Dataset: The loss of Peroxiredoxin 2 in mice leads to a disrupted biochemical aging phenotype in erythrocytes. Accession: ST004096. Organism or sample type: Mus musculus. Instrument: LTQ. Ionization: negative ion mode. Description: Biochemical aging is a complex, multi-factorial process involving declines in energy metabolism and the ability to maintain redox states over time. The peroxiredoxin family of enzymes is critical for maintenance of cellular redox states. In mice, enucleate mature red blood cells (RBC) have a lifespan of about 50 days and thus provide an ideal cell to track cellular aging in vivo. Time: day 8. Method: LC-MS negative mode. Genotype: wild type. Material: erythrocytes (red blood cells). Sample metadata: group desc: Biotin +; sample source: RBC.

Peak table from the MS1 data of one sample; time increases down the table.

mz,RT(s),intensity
248.5,289,1.5e3
380.0,289,5.6e3
441.6,289,3.6e3
382.0,289,3.2e3
517.5,289,2.3e3
385.1,289,1.9e3
431.4,289,1.7e3
443.9,289,1.5e3
643.8,289,1.4e3
873.0,289,3.3e3
443.3,289,2.9e3
373.4,289,2.7e3
358.1,289,2.4e3
471.9,289,2.1e3
204.1,289,2.1e3
478.6,289,1.9e3
671.2,289,1.6e3
413.9,289,1.5e3
389.8,289,1.4e3
668.2,289,1.4e3
344.0,289,1.4e3
299.3,290,1.4e4
403.0,290,2.0e3
586.4,290,1.8e3
518.1,290,1.5e3
444.5,290,1.5e3
390.8,290,1.4e3
519.6,290,1.4e3
625.1,290,1.3e3
463.5,290,1.3e3
462.5,290,2.5e3
451.0,290,2.0e3
398.6,290,1.9e3
466.9,290,1.7e3
612.8,290,1.7e3
432.4,290,1.5e3
437.4,290,1.4e3
772.3,290,1.4e3
560.6,290,1.4e3
266.4,291,6.7e3
699.7,291,1.8e3
376.1,291,1.8e3
794.3,291,1.7e3
388.0,291,1.7e3
509.0,291,1.5e3
532.8,291,1.5e3
433.3,291,1.4e3
342.4,291,4.5e3
475.1,291,2.6e3
352.6,291,2.0e3
439.0,291,1.5e3
374.1,291,1.4e3
345.5,292,1.1e4
344.7,292,1.0e4
238.1,292,9.9e3
343.4,292,8.0e3
341.4,292,4.3e3
339.4,292,3.0e3
337.2,292,2.9e3
338.3,292,2.6e3
340.4,292,2.5e3
435.1,292,1.9e3
582.5,292,1.6e3
368.4,292,1.4e3
602.3,292,1.4e3
498.4,292,1.4e3
553.7,292,1.4e3
486.6,292,1.4e3
417.0,292,3.1e3
338.6,292,2.1e3
429.0,292,2.0e3
397.5,292,1.8e3
409.6,292,1.8e3
570.0,292,1.5e3
260.1,292,1.5e3
552.4,292,1.4e3
589.4,292,1.3e3
334.6,293,8.8e3
268.4,293,3.8e3
415.1,293,3.3e3
524.8,293,2.0e3
446.3,293,1.9e3
336.5,293,1.7e3
593.2,293,1.6e3
479.1,293,1.6e3
876.9,293,2.2e3
454.3,293,1.7e3
543.7,293,1.7e3
517.0,293,1.5e3
477.8,293,1.5e3
383.7,293,1.4e3
655.9,293,1.3e3
272.6,294,4.2e3
354.3,294,3.0e3
387.5,294,2.3e3
350.7,294,2.3e3
427.1,294,1.8e3
411.1,294,1.4e3
381.5,294,1.3e3
144.3,294,5.5e3
434.2,294,2.2e3
389.3,294,2.2e3
523.8,294,2.1e3
425.2,294,2.0e3
685.3,294,3.5e3
445.8,294,2.5e3
468.9,294,1.4e3
473.1,294,1.4e3
540.4,295,3.6e3
280.3,295,3.3e3
386.6,295,3.2e3
430.5,295,2.9e3
308.8,295,2.5e3
606.3,295,2.5e3
557.2,295,2.3e3
528.6,295,2.2e3
502.5,295,2.2e3
408.3,295,2.1e3
224.2,295,2.1e3
461.8,295,2.0e3
560.2,295,2.0e3
322.5,295,1.9e3
533.3,295,1.6e3
592.6,295,1.6e3
482.0,295,1.5e3
210.1,295,8.4e3
342.3,295,6.4e3
160.3,295,5.8e3
399.5,295,4.7e3
420.5,295,4.5e3
353.4,295,4.4e3
523.1,295,3.7e3
535.4,295,3.5e3
548.4,295,3.1e3
357.4,295,3.0e3
686.4,295,2.7e3
618.9,295,2.3e3
396.7,295,2.3e3
395.2,295,2.2e3
563.4,295,1.9e3
779.4,295,1.9e3
787.7,295,1.9e3
534.4,295,1.8e3
477.3,295,1.8e3
601.0,295,1.6e3
483.9,295,1.5e3
252.1,296,6.8e3
379.2,296,5.6e3
434.8,296,4.8e3
287.2,296,4.3e3
429.6,296,4.2e3
296.3,296,3.7e3
128.3,296,3.6e3
462.2,296,3.6e3
504.7,296,3.6e3
476.3,296,3.4e3
553.4,296,3.1e3
375.0,296,2.8e3
573.4,296,2.7e3
607.0,296,2.7e3
894.8,296,2.6e3
465.3,296,2.6e3
335.5,296,2.5e3
705.1,296,2.4e3
422.3,296,2.3e3
520.7,296,2.1e3
821.2,296,2.0e3
487.2,296,1.8e3
448.6,296,1.7e3
919.2,296,1.7e3
839.6,296,1.6e3
663.0,296,1.6e3
250.9,296,1.4e4
372.8,296,8.0e3
405.1,296,4.1e3
234.2,296,3.8e3
216.3,296,3.8e3
302.3,296,3.7e3
415.6,296,3.6e3
508.1,296,3.6e3
442.6,296,3.5e3
484.8,296,3.5e3
673.2,296,3.4e3
502.0,296,3.1e3
439.3,296,3.1e3
427.6,296,3.1e3
564.7,296,3.1e3
348.7,296,2.8e3
421.8,296,2.6e3
474.1,296,2.5e3
699.8,296,2.5e3
833.6,296,2.5e3
248.1,296,2.4e3
808.9,296,2.3e3
525.2,296,2.1e3
571.5,296,1.9e3
679.0,296,1.7e3
435.5,296,1.6e3
555.6,296,1.6e3
376.1,296,1.4e4
106.0,296,1.3e4
266.4,296,8.5e3
326.4,296,4.5e3
480.4,296,2.7e3
500.5,296,2.6e3
338.8,296,2.4e3
755.6,296,2.2e3
433.1,296,2.1e3
597.6,296,1.9e3
611.4,296,1.6e3
678.0,296,1.5e3
717.5,296,1.3e3
372.6,297,5.7e3
329.0,297,4.8e3
416.6,297,3.1e3
493.6,297,2.7e3
323.2,297,2.5e3
817.7,297,2.4e3
481.4,297,2.3e3
286.2,297,2.1e3
412.4,297,2.0e3
410.0,297,2.0e3
452.7,297,1.4e3
290.3,297,1.4e3
480.1,297,3.9e3
432.3,297,2.8e3
498.8,297,2.4e3
336.1,297,2.2e3
347.3,297,2.2e3
501.7,297,2.2e3
612.1,297,1.6e3
814.7,297,1.3e3
360.1,298,1.2e4
244.2,298,4.5e3
599.9,298,2.6e3
463.9,298,2.3e3
304.1,298,2.2e3
742.5,298,1.4e3
310.4,298,4.1e3
424.7,298,2.8e3
479.5,298,2.5e3
443.5,298,2.0e3
659.9,298,2.0e3
383.3,298,1.9e3
386.1,298,1.8e3
733.8,298,1.4e3
444.4,298,1.4e3
656.9,298,1.3e3
272.7,298,3.0e3
449.6,298,2.2e3
395.5,298,2.0e3
707.9,298,1.5e3
672.7,298,1.5e3
635.8,298,1.4e3
654.7,298,1.3e3
397.2,299,3.8e3
456.5,299,3.6e3
290.1,299,2.4e3
700.5,299,1.6e3
587.3,299,1.6e3
521.3,299,1.5e3
406.8,299,1.4e3
458.7,299,1.3e3
767.0,299,1.3e3
513.6,299,1.3e3
328.5,299,5.4e3
118.2,299,3.8e3
398.4,299,2.9e3
371.3,299,2.8e3
682.6,299,2.5e3
436.5,299,2.4e3
268.2,299,1.8e3
665.3,299,1.4e3
396.4,300,2.2e3
418.0,300,1.8e3
809.4,300,1.7e3
495.3,300,1.5e3
791.0,300,1.5e3
471.6,300,1.4e3
426.1,300,1.4e3
459.1,300,1.3e3
228.4,300,9.6e3
392.2,300,3.0e3
447.8,300,2.2e3
659.0,300,1.7e3
802.4,300,1.7e3
424.0,300,1.6e3
563.1,300,1.4e3
449.2,301,1.4e4
329.7,301,3.9e3
389.2,301,2.8e3
350.3,301,2.3e3
349.1,301,2.1e3
439.8,301,2.0e3
321.3,301,2.0e3
464.6,301,1.4e3
504.1,301,1.0e4
266.3,301,9.1e3
338.5,301,4.5e3
867.6,301,1.5e3
527.5,301,1.3e3
397.6,301,1.3e3
248.3,302,2.7e3
355.6,302,2.2e3
362.5,302,2.2e3
288.4,302,2.1e3
443.0,302,1.9e3
409.0,302,1.9e3
681.4,302,1.8e3
368.5,302,1.5e3
328.3,302,5.5e3
431.2,302,2.7e3
497.3,302,2.3e3
122.3,303,1.3e4
111.2,303,5.5e3
808.1,303,2.3e3
395.0,303,2.0e3
468.3,303,1.3e3
490.8,303,7.8e3
344.2,303,4.2e3
323.8,303,3.4e3
302.5,303,3.0e3
374.1,303,2.6e3
574.8,303,2.5e3
420.2,303,2.4e3
596.8,303,1.9e3
429.0,303,1.9e3
426.6,303,1.4e3
453.0,304,7.1e3
291.3,304,5.4e3
901.6,304,2.8e3
758.2,304,2.5e3
377.1,304,2.4e3
498.5,304,2.0e3
571.3,304,1.7e3
704.9,304,1.6e3
532.4,304,1.6e3
762.7,304,1.5e3
444.1,304,1.5e3
725.4,304,1.4e3
692.2,304,1.3e3
399.1,304,5.9e3
221.2,304,5.6e3
372.2,304,4.0e3
509.8,304,3.2e3
544.2,304,2.4e3
668.2,304,2.0e3
684.3,304,1.5e3
629.9,304,1.4e3
421.1,304,1.4e3
648.1,305,5.6e3
459.6,305,3.3e3
404.0,305,2.6e3
465.1,305,2.4e3
517.4,305,2.0e3
852.3,305,1.6e3
519.0,305,1.4e3
370.8,305,5.3e3
454.2,305,4.6e3
634.1,305,2.9e3
455.0,305,2.6e3
423.4,305,2.6e3
510.8,305,2.1e3
513.1,305,1.6e3
844.7,305,1.5e3
555.2,305,1.4e3
755.4,305,1.4e3
846.2,305,1.3e3
100.2,306,4.1e3
110.2,306,2.8e3
802.4,306,2.2e3
808.9,306,2.0e3
875.2,306,1.4e3
266.4,306,1.2e4
273.9,306,1.1e4
471.3,306,1.9e3
322.4,306,1.7e3
778.3,306,1.5e3
569.7,306,1.4e3
206.3,306,1.4e4
424.0,306,2.7e3
494.2,306,2.7e3
479.3,306,2.2e3
390.9,306,2.1e3
388.1,306,2.0e3
335.2,307,1.2e4
336.2,307,4.5e3
296.4,307,4.3e3
729.4,307,2.2e3
422.9,307,2.1e3
714.5,307,1.5e3
617.2,307,1.4e3
524.6,307,1.0e4
373.6,307,5.6e3
462.8,307,5.5e3
360.8,307,4.6e3
130.2,307,4.0e3
442.4,307,2.4e3
366.4,307,2.2e3
505.8,307,1.8e3
